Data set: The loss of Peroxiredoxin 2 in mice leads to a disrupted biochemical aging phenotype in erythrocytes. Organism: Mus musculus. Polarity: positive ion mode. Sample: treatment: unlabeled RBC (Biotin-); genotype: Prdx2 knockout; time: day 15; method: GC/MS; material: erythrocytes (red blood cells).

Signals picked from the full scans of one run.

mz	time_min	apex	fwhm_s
72.4	14.65	3.1e5	2
177.2	14.65	1.7e5	1
204.2	14.65	8.9e4	1
103.1	14.65	7.2e4	2
119.1	14.66	2.4e5	2
134.2	14.66	1.2e5	1
280.1	14.66	1.1e5	3
190.1	14.66	7.6e4	5
205.1	14.66	2.0e5	4
279.1	14.66	7.7e4	5
189.1	14.66	7.1e4	1
253.1	14.67	7.1e4	5
146.0	14.68	7.0e4	3
205.9	14.68	2.2e5	3
416.1	14.68	6.4e4	3
118.1	14.68	7.7e4	1
416.9	14.69	6.7e4	4
192.1	14.70	1.6e5	1
266.3	14.70	9.5e4	4
248.2	14.70	7.9e4	1
430.8	14.70	6.6e4	5
450.3	14.71	1.0e5	3
295.2	14.71	8.2e4	3
449.4	14.71	2.6e5	2
279.4	14.71	8.9e4	4
428.6	14.71	8.8e4	2
401.1	14.71	8.0e4	7
463.1	14.71	7.7e4	2
296.3	14.71	6.7e4	4
178.2	14.72	2.9e5	2
372.4	14.72	2.7e5	1
86.1	14.72	2.6e5	2
343.1	14.72	2.5e5	3
235.3	14.72	2.5e5	2
357.3	14.72	2.0e5	2
326.0	14.72	1.6e5	1
356.2	14.72	1.5e5	2
371.4	14.72	1.3e5	2
280.3	14.72	1.3e5	2
448.4	14.72	1.1e5	1
289.2	14.72	1.0e5	2
309.1	14.72	6.5e4	2
98.1	14.72	3.0e5	2
464.6	14.72	2.9e5	2
140.2	14.72	1.7e5	2
338.9	14.72	1.1e5	2
462.7	14.72	6.4e4	2
190.3	14.73	3.0e5	2
154.2	14.73	2.8e5	2
168.2	14.73	1.8e5	2
350.6	14.73	1.8e5	2
351.4	14.73	1.8e5	2
114.2	14.73	1.8e5	2
100.9	14.73	1.7e5	2
442.5	14.73	1.7e5	1
430.2	14.73	1.5e5	2
415.1	14.73	1.3e5	3
102.6	14.73	1.1e5	3
344.4	14.73	1.0e5	2
258.0	14.73	9.2e4	2
362.7	14.73	8.7e4	2
288.3	14.73	8.7e4	2
445.8	14.73	8.1e4	1
363.5	14.73	6.5e4	2
243.2	14.73	2.9e5	1
257.2	14.73	2.9e5	1
253.1	14.73	2.8e5	2
54.2	14.73	2.6e5	2
365.7	14.73	2.4e5	1
287.3	14.73	2.4e5	1
323.8	14.73	2.3e5	2
180.2	14.73	2.2e5	2
365.1	14.73	2.1e5	2
457.6	14.73	2.1e5	2
184.1	14.73	2.1e5	1
300.1	14.73	2.0e5	1
429.1	14.73	2.0e5	11
66.1	14.73	2.0e5	2
258.3	14.73	1.9e5	2
271.4	14.73	1.7e5	1
343.5	14.73	1.7e5	2
232.2	14.73	1.7e5	2
455.7	14.73	1.5e5	1
285.1	14.73	1.5e5	1
242.3	14.73	1.5e5	1
315.3	14.73	1.5e5	1
226.3	14.73	1.5e5	2
300.5	14.73	1.5e5	2
87.1	14.73	1.4e5	2
100.1	14.73	1.4e5	2
250.5	14.73	1.3e5	2
286.4	14.73	1.3e5	2
88.1	14.73	1.3e5	2
60.1	14.73	1.3e5	2
441.3	14.73	1.2e5	1
416.1	14.73	1.2e5	2
454.6	14.73	1.1e5	2
345.1	14.73	1.1e5	1
321.2	14.73	1.1e5	1
222.2	14.73	1.0e5	3
224.1	14.73	1.0e5	2
240.3	14.73	1.0e5	2
461.4	14.73	9.9e4	2
320.4	14.73	9.6e4	1
342.7	14.73	9.1e4	2
52.2	14.73	8.9e4	2
269.2	14.73	8.9e4	3
270.3	14.73	8.1e4	1
322.2	14.73	8.1e4	2
316.3	14.73	8.0e4	2
317.5	14.73	7.9e4	1
346.2	14.73	7.4e4	2
348.5	14.73	6.9e4	1
318.6	14.73	6.6e4	1
319.6	14.73	6.5e4	1
417.4	14.73	6.4e4	2
311.2	14.73	3.1e5	1
65.1	14.73	2.8e5	1
90.1	14.73	2.8e5	2
230.3	14.73	2.6e5	1
211.2	14.73	2.6e5	1
267.1	14.73	2.5e5	5
239.1	14.73	2.4e5	2
210.2	14.73	2.0e5	2
349.6	14.73	1.9e5	2
299.2	14.73	1.8e5	2
364.6	14.73	1.7e5	1
272.3	14.73	1.6e5	1
250.1	14.73	1.5e5	2
312.3	14.73	1.4e5	2
297.3	14.73	1.4e5	2
322.9	14.73	1.3e5	1
223.1	14.73	1.3e5	1
251.1	14.73	1.2e5	2
298.5	14.73	1.2e5	2
102.0	14.73	1.2e5	1
431.3	14.73	1.2e5	2
225.1	14.73	1.0e5	2
236.6	14.73	8.0e4	2
290.3	14.73	7.9e4	2
291.2	14.73	7.4e4	2
336.2	14.73	6.4e4	2
298.3	14.74	7.7e4	2
268.1	14.76	7.5e4	2
220.7	14.76	1.1e5	2
176.9	14.76	8.9e4	1
211.3	14.76	7.9e4	2
248.7	14.76	6.7e4	2
66.1	14.78	6.4e4	1
489.1	14.78	6.4e4	5
219.0	14.80	8.7e4	2
130.7	14.80	8.0e4	2
204.7	14.80	1.1e5	1
103.2	14.80	8.0e4	2
354.3	14.80	7.6e4	2
280.5	14.81	2.1e5	1
119.4	14.81	7.5e4	2
89.1	14.82	6.7e4	2
194.1	14.83	7.7e4	6
210.0	14.83	6.7e4	2
97.4	14.83	6.7e4	3
115.1	14.84	7.2e4	2
118.3	14.84	6.3e4	1
264.6	14.85	6.5e4	5
250.8	14.86	1.4e5	1
344.0	14.86	6.9e4	1
265.3	14.86	8.9e4	1
269.2	14.86	7.0e4	2
72.2	14.87	1.2e5	2
145.9	14.87	8.4e4	2
220.2	14.87	6.4e4	3
96.8	14.87	1.0e5	2
266.3	14.88	9.5e4	2
144.8	14.88	7.4e4	3
117.9	14.88	7.1e4	2
431.2	14.88	6.6e4	2
130.6	14.88	6.5e4	2
416.1	14.88	7.6e4	3
268.1	14.88	7.0e4	2
95.3	14.89	8.7e4	2
89.1	14.89	7.3e4	1
280.0	14.89	1.2e5	2
298.9	14.90	9.6e4	1
205.6	14.90	1.7e5	6
72.2	14.90	1.6e5	2
249.1	14.90	8.9e4	7
503.3	14.91	6.3e4	1
205.2	14.91	1.5e5	5
165.0	14.91	6.6e4	3
118.3	14.91	6.3e4	2
77.1	14.92	7.1e4	2
340.2	14.93	1.1e5	2
269.0	14.94	7.3e4	1
325.3	14.95	1.2e5	2
146.2	14.95	9.6e4	8
97.1	14.95	6.3e4	2
295.2	14.96	6.3e4	2
95.8	14.96	1.5e5	3
132.4	14.96	1.2e5	1
344.3	14.96	7.8e4	1
